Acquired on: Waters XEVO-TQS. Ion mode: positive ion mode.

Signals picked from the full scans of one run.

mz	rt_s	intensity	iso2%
99.860	275	2.9e6	-
115.989	275	2.9e6	-
133.975	276	3.7e6	-
193.884	276	3.0e6	-
190.811	276	2.8e6	-
115.925	277	3.2e6	-
218.846	278	3.8e6	-
148.120	278	2.5e6	-
116.117	279	3.8e6	-
282.531	279	3.3e6	-
142.487	280	3.8e6	-
161.369	280	3.6e6	-
177.306	280	3.4e6	-
133.847	280	3.1e6	-
145.240	280	2.8e6	-
130.198	280	2.8e6	-
227.166	280	2.7e6	-
183.387	280	2.6e6	-
97.620	281	3.8e6	-
102.100	281	3.6e6	-
87.891	281	3.2e6	-
115.733	281	3.0e6	-
147.800	281	2.5e6	-
128.214	282	3.6e6	-
172.826	282	3.2e6	-
149.272	282	2.9e6	-
184.283	283	3.0e6	-
115.861	283	2.9e6	-
282.979	284	4.0e6	-
60.497	284	3.3e6	-
300.452	285	3.4e6	-
133.655	285	3.2e6	-
127.574	285	2.8e6	-
150.104	285	2.6e6	-
142.551	286	3.7e6	-
87.699	286	3.3e6	-
128.278	286	3.1e6	-
59.345	286	2.9e6	-
123.734	287	4.0e6	-
145.048	287	3.8e6	-
